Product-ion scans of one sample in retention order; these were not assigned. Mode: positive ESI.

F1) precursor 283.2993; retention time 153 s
57.0020 (31), 88.0510 (357), 142.1040 (999)

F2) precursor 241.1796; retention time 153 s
57.0410 (739), 69.0601 (558), 83.0481 (559), 97.0871 (431), 109.1280 (424), 110.9930 (370), 156.9920 (376), 197.0300 (999), 212.9511 (461), 223.1950 (404)

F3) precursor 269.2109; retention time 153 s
54.9020 (334), 56.9641 (163), 69.0020 (102), 81.1070 (52), 82.9850 (87), 97.1301 (53), 99.0340 (999), 109.0190 (62), 123.1170 (58), 269.2071 (109)

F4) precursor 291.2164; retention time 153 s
56.9170 (382), 95.0720 (178), 105.0230 (185), 120.9791 (999), 135.1710 (163), 148.9490 (193), 197.2160 (206), 231.0521 (228), 245.1361 (163), 273.2380 (239)

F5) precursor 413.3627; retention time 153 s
57.0041 (443), 71.0321 (711), 85.0440 (480), 101.0250 (733), 111.0350 (490), 128.9970 (309), 189.1280 (569), 203.1830 (333), 301.1501 (999), 395.1251 (307)

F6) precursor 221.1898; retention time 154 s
73.0021 (999), 74.9750 (51), 91.0451 (933), 95.0450 (236), 105.0990 (61), 137.0201 (57), 142.9840 (72), 161.1040 (76), 164.9951 (35), 179.0690 (38)

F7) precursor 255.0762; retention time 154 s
54.9750 (199), 56.9320 (462), 69.0000 (265), 83.0140 (203), 97.0781 (227), 99.0451 (186), 109.0741 (154), 111.1420 (172), 142.0420 (204), 255.0750 (999)

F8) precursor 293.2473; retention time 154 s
56.9081 (85), 58.9231 (110), 84.9611 (48), 95.0550 (42), 101.0520 (999), 123.0350 (76), 148.9070 (158), 219.0450 (49), 265.0061 (51), 275.2870 (80)

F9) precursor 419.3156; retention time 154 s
56.9750 (224), 71.0070 (243), 72.0261 (132), 85.0320 (104), 149.8730 (188), 150.9701 (196), 171.1020 (999), 172.1330 (804), 202.0831 (109), 388.6650 (94)

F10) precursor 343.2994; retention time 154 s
57.0120 (149), 72.9140 (288), 91.0350 (275), 93.0230 (91), 99.0131 (85), 105.1261 (371), 108.9521 (93), 163.0800 (999), 325.1761 (92), 326.9821 (152)

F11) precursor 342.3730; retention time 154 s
56.9030 (999), 70.9810 (516), 73.0090 (765), 85.0850 (781), 86.8860 (272), 91.0250 (591), 92.1161 (313), 99.1200 (909), 100.0240 (636), 111.1490 (270)

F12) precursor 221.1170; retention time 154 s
73.0291 (140), 75.0001 (65), 90.9560 (150), 93.0790 (91), 121.0420 (36), 123.0590 (44), 135.1430 (31), 148.9561 (999), 177.0851 (64), 208.9260 (39)

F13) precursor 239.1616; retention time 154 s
44.9020 (277), 58.9600 (327), 73.0290 (316), 89.0660 (469), 90.9820 (578), 92.0440 (277), 105.0220 (250), 157.9940 (385), 212.1100 (297), 222.0760 (999)

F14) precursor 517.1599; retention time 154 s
72.9760 (238), 221.0861 (664), 225.0100 (999), 227.0380 (145), 238.9310 (766), 354.9340 (188), 359.1320 (92), 364.6871 (89), 403.2760 (70), 499.0681 (110)

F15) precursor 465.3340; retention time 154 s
90.9920 (182), 149.9321 (191), 167.1321 (212), 213.2151 (202), 344.0160 (210), 359.9050 (246), 360.9751 (824), 362.0150 (999), 429.9201 (187), 432.1671 (677)

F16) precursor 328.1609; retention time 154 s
57.0381 (74), 72.9390 (156), 85.0351 (65), 91.0800 (87), 98.9430 (271), 153.0691 (77), 221.1131 (931), 225.0970 (384), 239.0860 (999), 328.1641 (774)

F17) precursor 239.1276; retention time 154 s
57.0141 (330), 73.0220 (496), 89.0860 (481), 91.0300 (607), 95.0670 (217), 105.0170 (447), 123.0841 (263), 133.1431 (147), 162.9890 (153), 221.0880 (999)

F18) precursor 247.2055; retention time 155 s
109.0310 (365), 114.9740 (231), 145.1891 (250), 149.0530 (246), 158.9870 (312), 163.0000 (358), 177.1021 (339), 201.1551 (257), 223.9430 (999), 229.0681 (579)

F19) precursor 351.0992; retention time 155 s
100.9321 (999), 137.1050 (112), 205.0590 (106), 227.0220 (115), 228.0971 (543), 240.9800 (102), 250.7861 (101), 314.9540 (172), 332.9540 (104), 333.2970 (238)

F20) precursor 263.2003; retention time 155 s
81.0911 (242), 84.9721 (322), 95.0151 (423), 109.0941 (237), 123.1190 (275), 150.9491 (320), 207.1031 (226), 216.9781 (292), 245.0051 (258), 263.2000 (999)

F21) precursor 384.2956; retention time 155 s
56.9580 (263), 58.9131 (999), 111.0801 (341), 129.0900 (222), 150.9731 (188), 175.0720 (288), 242.8610 (233), 243.2540 (217), 263.0571 (178), 366.9081 (258)

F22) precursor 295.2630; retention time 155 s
56.9460 (69), 72.9481 (212), 90.9850 (227), 225.0860 (999), 227.0280 (153)

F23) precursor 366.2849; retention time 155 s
56.9261 (917), 59.0711 (457), 101.0411 (999), 156.8890 (214), 161.0971 (187), 248.9611 (176), 258.9380 (212), 266.9141 (218), 331.3570 (348), 348.4181 (562)

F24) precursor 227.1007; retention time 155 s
54.9211 (999), 57.0100 (32), 73.0151 (192), 83.0210 (546), 94.9461 (42), 109.0930 (44), 121.1170 (32), 123.1220 (34), 209.1340 (87)

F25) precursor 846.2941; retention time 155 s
167.0451 (291), 221.0710 (779), 224.9551 (689), 239.0620 (999), 295.0760 (327), 298.9890 (396), 312.9960 (224), 525.3810 (222), 571.0560 (246), 626.8150 (314)

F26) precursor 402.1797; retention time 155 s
71.0501 (621), 148.9840 (999), 221.9400 (389), 223.0441 (431), 224.0831 (331), 226.0620 (490), 227.1380 (621), 228.1241 (454), 242.1301 (397), 298.0400 (356)

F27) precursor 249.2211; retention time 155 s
56.9880 (529), 58.9890 (401), 95.0031 (321), 109.0430 (218), 118.0930 (773), 133.0551 (308), 160.1040 (246), 161.0090 (879), 193.0620 (999), 231.0301 (241)

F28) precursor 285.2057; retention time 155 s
56.9611 (649), 71.0110 (514), 99.0561 (999), 125.0290 (479), 142.1100 (457), 144.0690 (696), 159.9540 (795), 160.8860 (439), 267.0830 (422), 269.0040 (857)

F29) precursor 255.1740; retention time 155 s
54.9501 (352), 57.0521 (999), 69.0590 (367), 70.9121 (247), 81.0051 (263), 85.0921 (329), 97.0810 (421), 109.0430 (335), 149.0331 (278), 199.1460 (294)

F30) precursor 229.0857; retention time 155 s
55.0041 (137), 68.9761 (233), 88.0440 (105), 95.0280 (95), 97.1020 (85), 100.0010 (999), 108.0630 (908), 114.0410 (222), 115.0320 (142), 150.9880 (148)

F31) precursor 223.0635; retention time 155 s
54.9501 (999), 56.9821 (42), 68.9750 (44), 78.9660 (116), 81.0350 (335), 95.0021 (45), 99.0770 (49), 104.9810 (327), 147.1130 (59), 197.1320 (34)

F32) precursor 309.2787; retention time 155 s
56.9751 (92), 58.8991 (999), 97.0440 (35), 117.0950 (82), 122.9530 (122), 235.0111 (31)

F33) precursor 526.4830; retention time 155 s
100.0800 (999), 182.1560 (138), 255.8660 (261), 257.2180 (145), 273.7860 (140), 360.7320 (169), 375.9271 (239), 400.8820 (130), 408.2830 (145), 426.1520 (155)

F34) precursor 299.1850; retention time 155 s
54.9350 (509), 56.9470 (759), 82.9670 (338), 95.1090 (429), 109.0570 (252), 123.0250 (334), 229.1340 (368), 281.1200 (999), 282.9230 (435), 284.9101 (305)

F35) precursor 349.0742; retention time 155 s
56.9020 (82), 85.0470 (113), 113.0960 (84), 137.1381 (131), 147.0900 (999), 149.1700 (120), 229.0420 (165), 289.0301 (98), 292.8071 (80), 331.3270 (255)

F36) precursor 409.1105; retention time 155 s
100.9790 (351), 115.1050 (335), 136.1660 (366), 211.8180 (280), 229.1320 (259), 229.9030 (441), 271.9061 (999), 364.2010 (374), 366.1960 (248), 375.2461 (601)

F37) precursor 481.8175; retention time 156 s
163.9890 (115), 389.8680 (185), 391.6721 (119), 407.6551 (999), 408.9891 (176), 410.9860 (141), 426.0820 (511), 428.5070 (109), 431.4060 (150), 463.7230 (138)

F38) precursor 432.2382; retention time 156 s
68.9720 (43), 99.0030 (57), 119.0910 (999), 132.9920 (45), 135.0780 (281), 344.8860 (38), 361.1030 (56), 362.0421 (85), 413.9880 (137), 414.3741 (67)

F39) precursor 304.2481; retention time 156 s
69.0220 (420), 71.0710 (55), 98.9680 (94), 110.8450 (51), 111.1480 (999), 113.0791 (179), 199.0870 (39), 215.0400 (47), 269.1041 (46), 287.0310 (38)

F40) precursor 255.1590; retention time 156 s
57.0460 (999), 68.9461 (535), 70.9430 (433), 83.0270 (716), 95.0210 (509), 109.0400 (382), 111.1230 (408), 123.1210 (424), 134.9740 (366), 177.1101 (458)

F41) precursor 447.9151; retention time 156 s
73.0200 (226), 90.9840 (237), 99.0120 (999), 208.8050 (364), 209.1750 (208), 211.0070 (212), 320.7310 (335), 359.8890 (368), 360.8181 (277), 361.8951 (697)

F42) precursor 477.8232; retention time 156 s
148.9730 (851), 221.9061 (808), 222.9681 (544), 227.1850 (999), 241.9240 (583), 298.1120 (782), 298.9660 (516), 301.2220 (646), 338.9611 (671), 372.0630 (557)

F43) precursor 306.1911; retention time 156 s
55.0090 (115), 58.9300 (56), 72.9600 (106), 88.0000 (105), 99.0540 (999), 112.9901 (88), 164.0570 (76), 271.1241 (75), 288.2111 (68), 289.1060 (57)

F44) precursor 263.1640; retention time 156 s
57.0300 (442), 80.9881 (410), 94.9810 (559), 121.1101 (565), 123.0771 (556), 147.1550 (403), 161.1610 (480), 162.9950 (577), 207.1581 (388), 245.1340 (999)

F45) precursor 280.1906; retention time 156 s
56.9340 (114), 57.9330 (77), 71.0490 (36), 87.0231 (49), 88.1140 (56), 101.0780 (111), 149.0141 (834), 150.0430 (999), 207.0330 (104), 245.2700 (38)

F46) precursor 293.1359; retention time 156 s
56.9620 (135), 58.9940 (105), 81.0520 (74), 95.0550 (118), 101.0070 (999), 123.0370 (92), 148.9850 (128), 175.1071 (65), 237.1000 (73), 293.1341 (473)

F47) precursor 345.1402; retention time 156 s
72.9500 (149), 99.0360 (140), 177.0630 (197), 203.1001 (166), 204.0341 (316), 222.1010 (999), 231.1920 (210), 235.1161 (155), 309.1110 (149), 328.2191 (163)

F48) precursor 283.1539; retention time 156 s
54.9071 (105), 88.0650 (383), 142.0271 (999)

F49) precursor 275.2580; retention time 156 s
57.0040 (729), 93.0921 (999), 95.0821 (705), 105.1321 (594), 133.0600 (672), 135.1370 (774), 163.1140 (631), 183.1360 (685), 256.9230 (572), 257.2790 (785)

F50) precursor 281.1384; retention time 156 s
56.9460 (520), 71.0180 (487), 72.9280 (828), 91.1011 (341), 95.0650 (409), 97.0130 (325), 149.0630 (473), 150.8610 (564), 264.9270 (388), 267.0561 (999)

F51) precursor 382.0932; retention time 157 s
87.0251 (94), 114.9171 (68), 164.0481 (193), 173.2141 (70), 196.9831 (417), 215.0101 (87), 241.0480 (999), 259.0290 (520), 303.3120 (89), 308.2421 (100)

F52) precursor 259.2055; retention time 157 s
56.9640 (301), 95.1210 (350), 110.9970 (285), 128.8840 (235), 156.9570 (318), 158.9130 (895), 196.9030 (355), 212.8530 (283), 214.9070 (999), 241.1621 (455)

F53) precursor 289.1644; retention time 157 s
54.9441 (217), 57.0760 (210), 83.0130 (176), 95.0670 (333), 99.0831 (999), 119.0831 (152), 122.9561 (174), 171.0140 (170), 243.0211 (149), 271.0300 (489)

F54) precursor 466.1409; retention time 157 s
179.0300 (298), 217.0441 (218), 223.1631 (417), 277.1170 (159), 360.9171 (535), 362.9731 (999), 393.0380 (337), 394.2350 (230), 415.1711 (165), 448.9141 (209)

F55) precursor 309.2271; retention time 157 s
56.9430 (101), 69.0690 (54), 72.9871 (236), 85.0860 (50), 90.9671 (171), 221.0470 (857), 225.0571 (456), 227.0050 (87), 239.0280 (999), 293.0060 (47)

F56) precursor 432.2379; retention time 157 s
56.9581 (270), 71.0641 (552), 85.0860 (511), 98.9471 (999), 119.0270 (649), 120.0320 (401), 135.0641 (264), 149.0050 (455), 210.9800 (136), 414.9840 (189)

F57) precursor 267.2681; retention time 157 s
56.9740 (999), 71.0591 (511), 83.1201 (436), 85.0031 (766), 95.0180 (515), 99.1060 (842), 109.0010 (655), 169.0260 (418), 231.2211 (359), 249.0450 (890)

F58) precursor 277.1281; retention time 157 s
54.9000 (95), 56.9711 (292), 99.1081 (93), 123.1430 (195), 156.9870 (434), 158.9971 (271), 171.1600 (96), 217.1870 (138), 221.1290 (194), 235.2010 (999)

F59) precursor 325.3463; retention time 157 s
54.8921 (663), 68.9230 (439), 71.0371 (659), 83.0971 (822), 91.0840 (464), 97.0120 (659), 107.1210 (459), 109.0941 (445), 123.0780 (580), 307.0750 (999)

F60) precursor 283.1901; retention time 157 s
54.9381 (107), 88.0620 (377), 142.0000 (999)

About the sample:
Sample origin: Homo sapiens
MS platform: Orbitrap Eclipse
Material: plasma (NIST SRM 1950 reference material)
Method: MS/MS in quadrupole linear ion trap
Study: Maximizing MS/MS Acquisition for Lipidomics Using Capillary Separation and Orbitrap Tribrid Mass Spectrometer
